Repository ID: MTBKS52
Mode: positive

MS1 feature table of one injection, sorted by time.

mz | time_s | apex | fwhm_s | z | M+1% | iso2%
543.440 | 982 | 1.7e1 | 4 | - | - | -
557.463 | 982 | 1.6e1 | 4 | - | - | -
838.829 | 982 | 1.4e1 | 5 | - | - | -
692.684 | 983 | 4.6e1 | 3 | - | - | -
623.628 | 983 | 4.4e1 | 6 | - | - | -
599.522 | 983 | 2.7e1 | 4 | - | - | -
443.332 | 983 | 2.2e1 | 9 | - | - | -
490.429 | 983 | 1.4e1 | 4 | - | - | -
283.226 | 983 | 1.3e1 | 9 | - | - | -
430.908 | 983 | 6.3e1 | 7 | - | - | -
658.619 | 983 | 5.2e1 | 4 | - | - | -
656.602 | 983 | 4.7e1 | 5 | - | - | -
617.576 | 983 | 3.8e1 | 6 | - | - | -
668.603 | 983 | 3.3e1 | 6 | - | - | -
663.663 | 983 | 3.3e1 | 5 | - | - | -
558.494 | 983 | 3.0e1 | 6 | - | - | -
115.083 | 983 | 2.1e1 | 6 | - | - | -
602.559 | 984 | 6.9e1 | 14 | - | - | -
664.672 | 984 | 6.1e1 | 5 | - | - | -
512.511 | 984 | 5.2e1 | 11 | - | - | -
484.482 | 984 | 3.2e1 | 8 | - | - | -
492.445 | 984 | 2.7e1 | 5 | - | - | -
684.647 | 984 | 2.6e1 | 2 | - | - | -
687.657 | 984 | 2.2e1 | 4 | - | - | -
499.511 | 984 | 1.4e1 | 4 | - | - | -
614.556 | 984 | 5.5e1 | 14 | - | - | -
676.669 | 984 | 5.0e1 | 8 | - | - | -
619.587 | 984 | 4.8e1 | 9 | - | - | -
441.335 | 984 | 4.6e1 | 7 | - | - | -
752.702 | 984 | 1.4e1 | 6 | - | - | -
498.492 | 985 | 3.3e1 | 3 | - | - | -
518.461 | 985 | 2.5e1 | 5 | - | - | -
468.454 | 985 | 1.9e1 | 9 | - | - | -
662.644 | 985 | 6.5e1 | 4 | - | - | -
534.506 | 985 | 5.6e1 | 6 | - | - | -
652.659 | 985 | 5.6e1 | 3 | - | - | -
629.570 | 985 | 2.8e1 | 10 | - | - | -
528.528 | 985 | 2.7e1 | 8 | - | - | -
186.144 | 985 | 1.6e1 | 6 | - | - | -
283.219 | 985 | 1.4e1 | 5 | - | - | -
660.625 | 986 | 6.2e1 | 3 | 1 | 62 | -
593.582 | 986 | 5.9e1 | 5 | - | - | -
406.332 | 986 | 5.8e1 | 5 | - | - | -
645.598 | 986 | 3.7e1 | 6 | - | - | -
549.503 | 986 | 3.6e1 | 5 | - | - | -
558.502 | 986 | 3.6e1 | 4 | - | - | -
105.953 | 986 | 1.3e1 | 6 | - | - | -
301.146 | 986 | 1.0e1 | 7 | - | - | -
265.963 | 986 | 4.7e1 | 4 | - | - | -
566.887 | 986 | 3.2e1 | 4 | - | - | -
837.588 | 986 | 3.1e1 | 5 | - | - | -
677.671 | 986 | 2.9e1 | 3 | - | - | -
684.617 | 986 | 2.6e1 | 3 | - | - | -
504.454 | 986 | 2.0e1 | 6 | - | - | -
647.629 | 987 | 5.0e1 | 8 | - | - | -
635.618 | 987 | 4.6e1 | 14 | - | - | -
625.629 | 987 | 4.3e1 | 6 | - | - | -
656.604 | 987 | 3.8e1 | 4 | - | - | -
510.499 | 987 | 6.0e1 | 8 | - | - | -
644.604 | 987 | 5.7e1 | 3 | - | - | -
567.568 | 987 | 5.4e1 | 16 | - | - | -
692.699 | 987 | 4.2e1 | 4 | - | - | -
793.547 | 987 | 3.6e1 | 5 | - | - | -
665.653 | 987 | 3.5e1 | 8 | - | - | -
338.338 | 987 | 3.1e1 | 7 | - | - | -
657.600 | 987 | 3.0e1 | 10 | - | - | -
547.489 | 987 | 2.6e1 | 7 | - | - | -
530.474 | 987 | 2.2e1 | 3 | - | - | -
129.988 | 987 | 2.1e1 | 10 | - | - | -
136.020 | 987 | 1.3e1 | 7 | - | - | -
630.589 | 988 | 6.8e1 | 10 | - | - | -
146.980 | 988 | 4.5e1 | 16 | - | - | -
655.605 | 988 | 2.2e1 | 4 | - | - | -
610.622 | 988 | 6.8e1 | 5 | - | - | -
579.555 | 988 | 5.8e1 | 7 | - | - | -
362.922 | 988 | 3.9e1 | 5 | - | - | -
688.658 | 988 | 3.9e1 | 7 | - | - | -
679.687 | 988 | 2.4e1 | 3 | - | - | -
427.302 | 988 | 1.5e1 | 5 | - | - | -
648.639 | 989 | 6.6e1 | 6 | - | - | -
615.546 | 989 | 4.1e1 | 11 | - | - | -
566.878 | 989 | 3.1e1 | 5 | - | - | -
103.954 | 989 | 2.9e1 | 9 | - | - | -
184.982 | 989 | 2.7e1 | 3 | - | - | -
788.625 | 989 | 1.2e1 | 4 | - | - | -
536.511 | 989 | 6.6e1 | 9 | - | - | -
586.525 | 989 | 4.5e1 | 3 | - | - | -
471.335 | 989 | 1.9e1 | 4 | - | - | -
670.617 | 990 | 3.3e1 | 9 | - | - | -
542.545 | 990 | 2.8e1 | 7 | - | - | -
634.872 | 990 | 2.7e1 | 7 | - | - | -
466.430 | 990 | 2.4e1 | 4 | - | - | -
690.687 | 990 | 4.2e1 | 6 | - | - | -
702.679 | 990 | 4.1e1 | 9 | - | - | -
575.527 | 990 | 3.7e1 | 4 | - | - | -
514.518 | 990 | 3.2e1 | 9 | - | - | -
651.659 | 990 | 3.1e1 | 3 | - | - | -
482.463 | 990 | 2.7e1 | 5 | - | - | -
701.674 | 990 | 2.4e1 | 3 | - | - | -
143.071 | 990 | 2.4e1 | 3 | - | - | -
730.726 | 990 | 2.1e1 | 3 | - | - | -
735.776 | 990 | 1.1e1 | 6 | - | - | -
158.964 | 991 | 6.4e1 | 21 | - | - | -
658.632 | 991 | 4.7e1 | 7 | - | - | -
523.488 | 991 | 3.1e1 | 6 | - | - | -
675.648 | 991 | 2.9e1 | 4 | - | - | -
726.681 | 991 | 1.5e1 | 6 | - | - | -
733.749 | 991 | 1.1e1 | 4 | - | - | -
533.471 | 991 | 2.2e1 | 6 | - | - | -
686.641 | 992 | 3.5e1 | 7 | - | - | -
684.632 | 992 | 3.5e1 | 4 | - | - | -
584.604 | 992 | 3.4e1 | 4 | - | - | -
661.647 | 992 | 3.3e1 | 8 | - | - | -
500.514 | 992 | 2.0e1 | 5 | - | - | -
497.493 | 992 | 1.4e1 | 5 | - | - | -
554.557 | 992 | 6.8e1 | 10 | - | - | -
621.604 | 992 | 6.3e1 | 22 | - | - | -
609.597 | 992 | 6.0e1 | 6 | - | - | -
595.589 | 992 | 5.9e1 | 16 | - | - | -
591.560 | 992 | 4.9e1 | 9 | - | - | -
520.484 | 992 | 4.4e1 | 9 | - | - | -
532.475 | 992 | 3.9e1 | 7 | - | - | -
480.452 | 992 | 2.0e1 | 3 | - | - | -
662.655 | 993 | 6.7e1 | 10 | - | - | -
635.620 | 993 | 5.5e1 | 8 | - | - | -
579.561 | 993 | 5.1e1 | 12 | - | - | -
561.497 | 993 | 2.9e1 | 5 | - | - | -
535.495 | 993 | 2.4e1 | 6 | - | - | -
599.505 | 993 | 2.4e1 | 4 | - | - | -
676.657 | 993 | 5.9e1 | 4 | - | - | -
551.527 | 993 | 4.9e1 | 25 | - | - | -
565.539 | 993 | 4.7e1 | 5 | - | - | -
692.690 | 993 | 4.4e1 | 5 | - | - | -
661.485 | 993 | 4.4e1 | 4 | - | - | -
561.512 | 993 | 2.9e1 | 8 | - | - | -
478.423 | 993 | 1.7e1 | 7 | - | - | -
593.572 | 994 | 6.5e1 | 18 | - | - | -
630.587 | 994 | 6.3e1 | 6 | 1 | 57 | -
644.603 | 994 | 5.6e1 | 4 | - | - | -
494.470 | 994 | 4.1e1 | 7 | - | - | -
639.661 | 994 | 3.1e1 | 3 | - | - | -
838.837 | 994 | 2.2e1 | 4 | - | - | -
371.274 | 994 | 1.5e1 | 4 | - | - | -
136.018 | 994 | 1.4e1 | 7 | - | - | -
731.713 | 994 | 1.4e1 | 4 | - | - | -
105.957 | 994 | 1.0e1 | 4 | - | - | -
617.450 | 994 | 4.6e1 | 5 | - | - | -
678.684 | 994 | 4.4e1 | 4 | - | - | -
647.618 | 994 | 3.8e1 | 4 | - | - | -
498.493 | 994 | 3.7e1 | 4 | - | - | -
598.622 | 994 | 3.2e1 | 4 | - | - | -
687.640 | 994 | 2.6e1 | 3 | - | - | -
513.500 | 994 | 2.3e1 | 5 | - | - | -
401.939 | 994 | 2.0e1 | 4 | - | - | -
449.375 | 994 | 1.4e1 | 6 | - | - | -
483.480 | 994 | 1.3e1 | 6 | - | - | -
664.657 | 995 | 5.7e1 | 7 | - | - | -
682.639 | 995 | 2.9e1 | 7 | - | - | -
511.507 | 995 | 2.8e1 | 4 | - | - | -
326.879 | 995 | 2.4e1 | 3 | - | - | -
671.621 | 995 | 2.1e1 | 5 | - | - | -
650.639 | 995 | 6.0e1 | 7 | 1 | 61 | -
645.601 | 995 | 4.1e1 | 12 | - | - | -
718.710 | 995 | 3.5e1 | 4 | - | - | -
643.597 | 995 | 3.3e1 | 5 | - | - | -
684.640 | 995 | 3.0e1 | 11 | - | - | -
492.448 | 995 | 2.2e1 | 6 | - | - | -
705.688 | 995 | 2.2e1 | 8 | - | - | -
661.474 | 995 | 2.2e1 | 3 | - | - | -
660.635 | 996 | 5.7e1 | 7 | - | - | -
522.494 | 996 | 5.2e1 | 7 | - | - | -
566.885 | 996 | 3.9e1 | 5 | - | - | -
469.915 | 996 | 3.1e1 | 10 | - | - | -
643.574 | 996 | 2.7e1 | 4 | - | - | -
545.470 | 996 | 2.6e1 | 5 | - | - | -
728.681 | 996 | 2.2e1 | 5 | - | - | -
689.667 | 996 | 2.1e1 | 7 | - | - | -
712.670 | 996 | 1.9e1 | 4 | - | - | -
653.670 | 996 | 1.5e1 | 5 | - | - | -
184.987 | 996 | 1.1e1 | 4 | - | - | -
938.765 | 996 | 1.1e1 | 5 | - | - | -
562.520 | 996 | 6.9e1 | 5 | - | - | -
362.926 | 996 | 5.2e1 | 8 | - | - | -
659.617 | 996 | 3.8e1 | 10 | - | - | -
537.513 | 996 | 3.6e1 | 8 | - | - | -
541.543 | 996 | 3.1e1 | 5 | - | - | -
700.680 | 996 | 2.8e1 | 5 | - | - | -
478.412 | 996 | 1.4e1 | 5 | - | - | -
581.567 | 997 | 5.6e1 | 6 | - | - | -
623.619 | 997 | 5.4e1 | 7 | - | - | -
534.498 | 997 | 4.9e1 | 5 | - | - | -
530.838 | 997 | 2.0e1 | 6 | - | - | -
722.729 | 997 | 1.8e1 | 4 | - | - | -
638.642 | 998 | 5.4e1 | 7 | - | - | -
529.410 | 998 | 4.1e1 | 5 | - | - | -
575.526 | 998 | 3.9e1 | 5 | - | - | -
663.458 | 998 | 2.9e1 | 6 | - | - | -
569.584 | 998 | 3.1e1 | 5 | - | - | -
443.326 | 998 | 2.3e1 | 8 | - | - | -
514.537 | 998 | 2.0e1 | 5 | - | - | -
495.465 | 998 | 1.9e1 | 5 | - | - | -
470.474 | 998 | 1.7e1 | 3 | - | - | -
644.593 | 999 | 5.2e1 | 3 | - | - | -
612.182 | 999 | 4.8e1 | 7 | 1 | 59 | -
441.337 | 999 | 3.5e1 | 3 | - | - | -
626.186 | 999 | 2.2e1 | 4 | - | - | -
265.960 | 999 | 5.0e1 | 3 | - | - | -
633.600 | 999 | 4.4e1 | 5 | - | - | -
637.636 | 999 | 4.1e1 | 5 | - | - | -
686.648 | 999 | 3.4e1 | 5 | - | - | -
715.668 | 999 | 2.1e1 | 8 | - | - | -
609.599 | 1000 | 4.6e1 | 5 | - | - | -
586.518 | 1000 | 4.5e1 | 14 | - | - | -
146.983 | 1000 | 3.7e1 | 12 | - | - | -
679.683 | 1000 | 3.5e1 | 8 | - | - | -
732.728 | 1000 | 2.3e1 | 4 | - | - | -
727.677 | 1000 | 1.4e1 | 7 | - | - | -
572.502 | 1000 | 3.8e1 | 4 | - | - | -
528.539 | 1000 | 2.8e1 | 10 | - | - | -
611.179 | 1001 | 5.8e1 | 10 | - | - | -
510.503 | 1001 | 5.6e1 | 4 | - | - | -
574.523 | 1001 | 5.1e1 | 6 | - | - | -
624.189 | 1001 | 4.8e1 | 6 | - | - | -
614.551 | 1001 | 4.7e1 | 9 | - | - | -
706.703 | 1001 | 3.5e1 | 6 | - | - | -
702.855 | 1001 | 2.9e1 | 6 | - | - | -
661.637 | 1001 | 2.8e1 | 5 | - | - | -
149.020 | 1001 | 6.5e1 | 4 | - | - | -
624.199 | 1001 | 5.1e1 | 8 | - | - | -
692.699 | 1001 | 3.9e1 | 7 | - | - | -
634.864 | 1001 | 3.2e1 | 9 | - | - | -
186.144 | 1001 | 1.9e1 | 14 | - | - | -
499.508 | 1001 | 1.5e1 | 5 | - | - | -
490.424 | 1001 | 1.2e1 | 3 | - | - | -
787.824 | 1001 | 1.1e1 | 6 | - | - | -
524.517 | 1002 | 5.5e1 | 4 | - | - | -
584.607 | 1002 | 3.0e1 | 4 | - | - | -
338.340 | 1002 | 2.4e1 | 4 | - | - | -
401.289 | 1002 | 1.1e1 | 5 | - | - | -
674.651 | 1002 | 5.2e1 | 16 | 1 | 68 | -
617.572 | 1002 | 3.4e1 | 4 | - | - | -
599.519 | 1002 | 2.7e1 | 6 | - | - | -
530.849 | 1002 | 1.8e1 | 5 | - | - | -
748.771 | 1002 | 1.7e1 | 4 | - | - | -
838.819 | 1002 | 1.7e1 | 9 | - | - | -
415.277 | 1003 | 4.6e1 | 5 | - | - | -
615.545 | 1003 | 3.8e1 | 3 | - | - | -
659.608 | 1003 | 3.2e1 | 9 | - | - | -
770.820 | 1003 | 2.7e1 | 4 | - | - | -
716.694 | 1003 | 2.7e1 | 4 | - | - | -
102.088 | 1003 | 1.8e1 | 9 | - | - | -
721.722 | 1003 | 1.6e1 | 5 | - | - | -
610.613 | 1003 | 6.7e1 | 10 | - | - | -
565.547 | 1003 | 5.1e1 | 14 | - | - | -
690.677 | 1003 | 4.7e1 | 6 | - | - | -
649.641 | 1003 | 4.5e1 | 5 | - | - | -
371.298 | 1003 | 4.1e1 | 3 | - | - | -
587.523 | 1003 | 2.7e1 | 6 | - | - | -
669.599 | 1003 | 2.5e1 | 3 | - | - | -
696.642 | 1003 | 2.1e1 | 6 | - | - | -
243.945 | 1003 | 1.8e1 | 5 | - | - | -
520.485 | 1004 | 4.9e1 | 7 | - | - | -
551.521 | 1004 | 4.6e1 | 8 | - | - | -
535.490 | 1004 | 3.8e1 | 9 | - | - | -
570.586 | 1004 | 3.6e1 | 13 | - | - | -
631.579 | 1004 | 3.1e1 | 5 | - | - | -
492.449 | 1004 | 2.9e1 | 6 | - | - | -
542.563 | 1004 | 2.0e1 | 3 | - | - | -
136.021 | 1004 | 1.8e1 | 21 | - | - | -
707.474 | 1004 | 1.1e1 | 5 | - | - | -
581.569 | 1004 | 6.1e1 | 7 | - | - | -
607.594 | 1004 | 6.0e1 | 5 | - | - | -
652.650 | 1004 | 5.8e1 | 4 | - | - | -
506.464 | 1004 | 3.6e1 | 8 | - | - | -
482.471 | 1004 | 2.2e1 | 4 | - | - | -
488.370 | 1004 | 1.6e1 | 6 | - | - | -
537.902 | 1004 | 1.5e1 | 4 | - | - | -
741.881 | 1004 | 1.1e1 | 4 | - | - | -
676.658 | 1005 | 5.4e1 | 11 | - | - | -
115.086 | 1005 | 4.7e1 | 13 | - | - | -
546.495 | 1005 | 4.2e1 | 8 | - | - | -
566.880 | 1005 | 3.7e1 | 11 | - | - | -
685.610 | 1005 | 1.8e1 | 5 | - | - | -
542.445 | 1005 | 1.1e1 | 4 | - | - | -
265.963 | 1005 | 6.1e1 | 13 | - | - | -
664.664 | 1005 | 6.0e1 | 7 | - | - | -
406.324 | 1005 | 5.3e1 | 6 | - | - | -
679.669 | 1005 | 3.1e1 | 8 | - | - | -
619.439 | 1005 | 2.4e1 | 4 | - | - | -
638.643 | 1006 | 5.3e1 | 6 | - | - | -
510.492 | 1006 | 5.0e1 | 5 | - | - | -
654.581 | 1006 | 2.8e1 | 4 | - | - | -
495.461 | 1006 | 2.5e1 | 4 | - | - | -
624.627 | 1006 | 6.8e1 | 11 | - | - | -
667.690 | 1006 | 2.8e1 | 4 | - | - | -
518.466 | 1006 | 2.7e1 | 5 | - | - | -
773.793 | 1006 | 1.5e1 | 5 | - | - | -
601.534 | 1007 | 3.5e1 | 10 | - | - | -
685.435 | 1007 | 2.2e1 | 12 | - | - | -
642.593 | 1007 | 4.2e1 | 4 | - | - | -
556.576 | 1007 | 3.8e1 | 6 | - | - | -
651.638 | 1007 | 3.7e1 | 12 | - | - | -
704.681 | 1007 | 3.7e1 | 5 | - | - | -
718.705 | 1007 | 2.4e1 | 4 | - | - | -
666.816 | 1007 | 1.5e1 | 5 | - | - | -
560.510 | 1008 | 5.5e1 | 14 | - | - | -
633.608 | 1008 | 4.6e1 | 9 | - | - | -
583.586 | 1008 | 4.4e1 | 9 | - | - | -
391.276 | 1008 | 4.3e1 | 6 | - | - | -
685.646 | 1008 | 2.3e1 | 5 | - | - | -
304.972 | 1008 | 1.6e1 | 5 | - | - | -
265.957 | 1008 | 6.2e1 | 12 | - | - | -
605.568 | 1008 | 5.8e1 | 11 | - | - | -
660.627 | 1008 | 5.8e1 | 8 | - | - | -
520.477 | 1008 | 3.9e1 | 8 | - | - | -
469.920 | 1008 | 3.8e1 | 7 | - | - | -
542.561 | 1008 | 3.0e1 | 6 | - | - | -
468.445 | 1008 | 2.7e1 | 3 | - | - | -
500.507 | 1008 | 2.3e1 | 7 | - | - | -
717.694 | 1008 | 2.0e1 | 3 | - | - | -
603.553 | 1009 | 4.1e1 | 3 | - | - | -
537.515 | 1009 | 3.2e1 | 3 | - | - | -
714.689 | 1009 | 2.3e1 | 5 | - | - | -
357.257 | 1009 | 1.9e1 | 5 | - | - | -
422.331 | 1009 | 1.7e1 | 5 | - | - | -
673.877 | 1009 | 1.3e1 | 4 | - | - | -
678.675 | 1009 | 5.7e1 | 11 | - | - | -
692.679 | 1009 | 5.4e1 | 8 | - | - | -
661.645 | 1009 | 3.9e1 | 9 | - | - | -
498.497 | 1009 | 3.3e1 | 13 | - | - | -
506.472 | 1009 | 3.3e1 | 3 | - | - | -
657.604 | 1009 | 2.5e1 | 9 | - | - | -
526.521 | 1010 | 5.7e1 | 19 | - | - | -
553.542 | 1010 | 4.8e1 | 7 | - | - | -
480.437 | 1010 | 2.1e1 | 4 | - | - | -
540.546 | 1010 | 6.3e1 | 7 | - | - | -
522.496 | 1010 | 5.7e1 | 13 | - | - | -
663.654 | 1010 | 3.9e1 | 13 | - | - | -
575.518 | 1010 | 3.8e1 | 10 | - | - | -
625.641 | 1010 | 2.9e1 | 4 | - | - | -
643.597 | 1010 | 2.8e1 | 4 | - | - | -
556.482 | 1010 | 2.3e1 | 3 | - | - | -
407.329 | 1010 | 2.1e1 | 4 | - | - | -
607.596 | 1011 | 5.4e1 | 5 | - | - | -
656.603 | 1011 | 4.4e1 | 7 | - | - | -
570.585 | 1011 | 3.7e1 | 13 | - | - | -
700.661 | 1011 | 3.3e1 | 5 | - | - | -
687.656 | 1011 | 3.0e1 | 4 | - | - | -
143.068 | 1011 | 2.4e1 | 41 | - | - | -
533.484 | 1011 | 2.0e1 | 7 | - | - | -
514.531 | 1011 | 2.0e1 | 5 | - | - | -
683.665 | 1011 | 1.8e1 | 2 | - | - | -
557.476 | 1011 | 1.7e1 | 5 | - | - | -
624.621 | 1011 | 6.1e1 | 4 | - | - | -
677.662 | 1011 | 3.2e1 | 9 | - | - | -
528.529 | 1011 | 2.8e1 | 4 | - | - | -
509.477 | 1011 | 2.4e1 | 9 | - | - | -
619.424 | 1011 | 2.3e1 | 2 | - | - | -
129.987 | 1011 | 2.2e1 | 4 | - | - | -
401.276 | 1011 | 1.2e1 | 4 | - | - | -
589.538 | 1012 | 4.7e1 | 31 | - | - | -
569.570 | 1012 | 4.2e1 | 8 | - | - | -
498.888 | 1012 | 3.2e1 | 4 | - | - | -
513.513 | 1012 | 2.7e1 | 4 | - | - | -
518.454 | 1012 | 2.6e1 | 5 | - | - | -
530.459 | 1012 | 2.2e1 | 3 | - | - | -
338.336 | 1012 | 2.1e1 | 4 | - | - | -
726.682 | 1012 | 1.9e1 | 3 | - | - | -
659.625 | 1012 | 3.7e1 | 3 | - | - | -
639.645 | 1012 | 3.6e1 | 9 | - | - | -
712.665 | 1012 | 2.4e1 | 3 | - | - | -
107.965 | 1012 | 1.2e1 | 6 | - | - | -
512.509 | 1013 | 4.9e1 | 4 | - | - | -
680.692 | 1013 | 4.4e1 | 5 | - | - | -
539.522 | 1013 | 4.2e1 | 4 | - | - | -
102.091 | 1013 | 1.4e1 | 4 | - | - | -
157.083 | 1013 | 6.8e1 | 18 | - | - | -
496.483 | 1013 | 3.8e1 | 4 | - | - | -
625.623 | 1013 | 3.7e1 | 5 | - | - | -
570.475 | 1013 | 2.3e1 | 5 | - | - | -
731.725 | 1013 | 1.3e1 | 4 | - | - | -
607.588 | 1014 | 5.4e1 | 5 | - | - | -
564.194 | 1014 | 5.2e1 | 5 | - | - | -
593.577 | 1014 | 5.2e1 | 13 | - | - | -
611.613 | 1014 | 3.9e1 | 5 | - | - | -
391.287 | 1014 | 2.6e1 | 9 | - | - | -
802.766 | 1014 | 2.5e1 | 4 | - | - | -
407.324 | 1014 | 1.8e1 | 8 | - | - | -
574.531 | 1014 | 5.8e1 | 6 | - | - | -
690.672 | 1014 | 5.0e1 | 7 | - | - | -
702.851 | 1014 | 4.3e1 | 8 | - | - | -
612.545 | 1014 | 3.4e1 | 5 | - | - | -
527.516 | 1014 | 2.7e1 | 5 | - | - | -
708.710 | 1014 | 2.6e1 | 4 | - | - | -
341.259 | 1014 | 2.1e1 | 4 | - | - | -
674.652 | 1015 | 6.1e1 | 9 | - | - | -
623.616 | 1015 | 5.0e1 | 8 | - | - | -
675.646 | 1015 | 3.0e1 | 4 | - | - | -
129.989 | 1015 | 2.4e1 | 5 | - | - | -
554.166 | 1015 | 1.9e1 | 3 | - | - | -
